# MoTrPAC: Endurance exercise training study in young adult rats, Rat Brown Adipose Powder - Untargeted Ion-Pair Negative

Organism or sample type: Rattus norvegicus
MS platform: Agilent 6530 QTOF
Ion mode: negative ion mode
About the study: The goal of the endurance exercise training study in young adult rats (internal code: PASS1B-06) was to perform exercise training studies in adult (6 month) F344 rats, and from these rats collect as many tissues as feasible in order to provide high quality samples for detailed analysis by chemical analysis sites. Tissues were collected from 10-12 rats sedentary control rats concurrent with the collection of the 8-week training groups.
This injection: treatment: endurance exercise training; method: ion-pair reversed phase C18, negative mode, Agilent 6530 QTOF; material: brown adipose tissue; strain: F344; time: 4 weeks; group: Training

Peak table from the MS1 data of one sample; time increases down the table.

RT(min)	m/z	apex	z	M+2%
5.62	433.178	3.3e3	-	-
5.62	469.036	2.8e3	-	-
5.64	288.951	3.8e3	-	-
5.64	479.914	3.4e3	-	-
5.64	304.959	3.2e3	-	-
5.64	202.930	3.1e3	-	-
5.64	485.032	2.7e3	-	-
5.64	477.916	2.4e3	-	-
5.64	239.034	2.3e3	-	-
5.64	517.902	2.2e3	-	-
5.65	303.953	9.1e3	-	-
5.65	363.974	8.7e3	1	-
5.65	99.926	5.1e3	-	-
5.65	402.946	4.6e3	-	-
5.65	342.925	4.6e3	-	-
5.65	424.927	3.7e3	-	-
5.65	384.973	3.6e3	-	-
5.65	321.963	2.5e3	-	-
5.65	377.989	2.4e3	-	-
5.65	404.942	2.3e3	-	-
5.65	344.919	2.3e3	-	-
5.67	417.948	1.1e4	1	-
5.67	449.974	1.0e4	1	-
5.67	595.937	7.7e3	-	-
5.67	399.940	6.6e3	-	-
5.67	100.934	5.4e3	-	-
5.67	369.008	5.4e3	-	-
5.67	499.953	5.1e3	-	-
5.67	445.978	4.9e3	-	-
5.67	317.969	4.3e3	-	-
5.67	365.036	4.1e3	-	-
5.67	181.012	3.7e3	-	-
5.67	290.945	3.4e3	-	-
5.67	451.009	3.3e3	-	-
5.67	433.961	3.1e3	-	-
5.67	324.093	2.8e3	-	-
5.67	370.953	2.8e3	-	-
5.67	273.942	2.5e3	-	-
5.67	189.004	2.4e3	-	-
5.67	466.977	2.3e3	-	-
5.67	526.997	2.3e3	-	-
5.67	339.920	2.3e3	-	-
5.69	132.924	9.6e3	1	-
5.69	145.014	5.4e3	-	-
5.69	175.024	4.9e3	-	-
5.69	111.009	4.1e3	-	-
5.69	330.999	4.1e3	-	-
5.69	593.947	4.0e3	-	-
5.69	308.988	3.9e3	-	-
5.69	57.035	3.9e3	-	-
5.69	85.030	3.0e3	-	-
5.69	444.993	2.8e3	-	-
5.69	575.938	2.7e3	-	-
5.69	521.962	2.7e3	-	-
5.69	1165.353	2.7e3	-	-
5.70	593.030	7.0e3	-	-
5.70	689.018	6.5e3	-	-
5.70	525.044	5.9e3	1	-
5.70	366.015	5.1e3	-	-
5.70	124.008	4.5e3	-	-
5.70	669.016	4.1e3	-	-
5.70	352.981	3.3e3	-	-
5.70	509.033	3.0e3	-	-
5.70	270.978	2.8e3	-	-
5.70	516.007	2.5e3	-	-
5.72	380.030	9.9e3	-	-
5.72	589.107	7.6e3	1	53
5.72	349.013	5.4e3	-	-
5.72	115.921	5.4e3	-	-
5.72	575.021	4.7e3	-	-
5.72	434.990	3.7e3	-	-
5.72	668.101	3.5e3	1	-
5.72	413.001	2.9e3	-	-
5.72	597.033	2.8e3	-	-
5.72	424.080	2.6e3	-	-
5.72	578.028	2.3e3	-	-
5.74	141.017	9.5e3	-	-
5.74	302.067	9.2e3	1	42
5.74	399.029	8.6e3	1	-
5.74	475.010	7.7e3	1	-
5.74	521.046	6.2e3	1	-
5.74	481.951	6.1e3	-	-
5.74	312.095	4.6e3	-	-
5.74	397.032	4.2e3	-	-
5.74	464.034	3.4e3	-	-
5.74	481.033	3.2e3	-	-
5.74	509.966	3.0e3	-	-
5.74	552.983	3.0e3	-	-
5.74	359.012	2.8e3	-	-
5.74	462.033	2.4e3	-	-
5.74	510.972	2.3e3	-	-
5.75	554.986	3.5e3	-	-
5.75	557.007	3.5e3	-	-
5.75	591.966	2.6e3	-	-
5.75	131.946	2.4e3	-	-
5.75	615.002	2.3e3	-	-
5.77	130.945	1.0e4	-	-
5.77	471.105	3.1e3	-	-
5.77	374.992	2.6e3	-	-
5.79	447.922	2.5e3	1	-
5.80	236.972	3.4e3	-	-
5.84	365.920	7.1e3	-	-
5.84	504.933	2.7e3	-	-
5.85	367.917	3.2e3	-	-
5.85	228.947	2.8e3	-	-
5.85	287.009	2.4e3	-	-
5.87	321.964	3.5e3	-	-
5.87	103.921	2.6e3	-	-
5.89	102.977	7.6e3	-	-
5.89	500.126	3.6e3	1	-
5.89	119.036	3.5e3	-	-
5.90	308.099	1.2e4	1	-
5.90	437.071	4.3e3	-	-
5.92	185.013	5.0e3	-	-
5.92	591.177	5.0e3	-	-
5.94	209.031	1.1e4	-	-
5.94	465.970	1.0e4	1	-
5.94	447.960	8.7e3	-	-
5.94	419.964	5.7e3	-	-
5.94	437.975	5.4e3	-	-
5.94	462.979	4.0e3	-	-
5.94	483.980	3.5e3	-	-
5.94	196.895	3.4e3	-	-
5.94	383.046	3.1e3	-	-
5.94	401.059	2.9e3	-	-
5.94	560.956	2.4e3	-	-
5.94	674.897	2.4e3	-	-
5.94	419.068	2.3e3	-	-
5.94	171.007	2.3e3	-	-
5.95	147.031	1.2e4	-	-
5.95	163.025	1.0e4	-	-
5.95	129.020	9.5e3	-	-
5.95	680.043	8.3e3	1	-
5.95	790.653	7.8e3	-	-
5.95	87.010	7.7e3	-	-
5.95	759.725	6.2e3	-	-
5.95	343.019	5.7e3	-	-
5.95	857.701	5.0e3	-	-
5.95	57.036	4.0e3	-	-
5.95	103.004	3.6e3	-	-
5.95	396.001	3.4e3	-	-
5.95	302.056	3.3e3	-	-
5.95	406.075	2.9e3	-	-
5.95	986.607	2.8e3	-	-
5.95	314.018	2.7e3	-	-
5.97	488.878	1.3e4	-	-
5.97	888.631	1.0e4	-	-
5.97	446.820	7.7e3	-	-
5.97	586.854	7.6e3	-	-
5.97	737.742	5.9e3	-	-
5.97	544.796	4.9e3	-	-
5.97	642.774	3.5e3	-	-
5.97	448.817	2.8e3	-	-
5.97	546.792	2.5e3	-	-
5.97	276.862	2.5e3	-	-
5.99	101.025	5.8e3	-	-
5.99	510.860	5.5e3	-	-
5.99	716.140	5.3e3	-	-
5.99	285.023	5.0e3	-	-
5.99	198.918	4.0e3	-	-
5.99	590.097	3.2e3	-	-
5.99	608.836	2.9e3	-	-
5.99	196.951	2.2e3	-	-
6.00	216.929	1.0e4	-	-
6.00	618.162	7.2e3	-	-
6.00	346.297	3.4e3	-	-
6.00	836.097	3.0e3	-	-
6.00	860.707	2.8e3	-	-
6.00	664.756	2.7e3	-	-
6.00	322.827	2.6e3	-	-
6.02	630.817	1.3e4	-	-
6.02	428.848	8.4e3	-	-
6.02	842.736	7.8e3	-	-
6.02	728.795	5.2e3	-	-
6.02	762.732	4.9e3	-	-
6.02	388.066	4.5e3	1	-
6.02	611.145	3.5e3	1	17
6.02	956.677	3.2e3	-	-
6.02	980.666	2.3e3	-	-
6.04	646.783	8.3e3	-	-
6.04	750.777	7.5e3	-	-
6.04	434.864	7.4e3	-	-
6.04	864.719	5.7e3	-	-
6.04	848.752	3.9e3	-	-
6.04	336.888	3.6e3	-	-
6.04	962.694	3.2e3	-	-
6.04	290.087	2.9e3	-	-
6.04	882.691	2.9e3	-	-
6.05	132.900	1.0e4	-	-
6.05	456.011	1.0e4	1	65
6.05	137.892	7.6e3	-	-
6.05	652.800	5.3e3	-	-
6.05	766.743	2.8e3	-	-
6.07	99.926	5.0e3	-	-
6.07	548.808	4.2e3	-	-
6.09	330.872	2.5e3	-	-
6.10	270.797	2.4e3	-	-
6.12	450.830	2.4e3	-	-
6.14	399.948	1.0e4	1	87
6.14	957.970	5.0e3	-	-
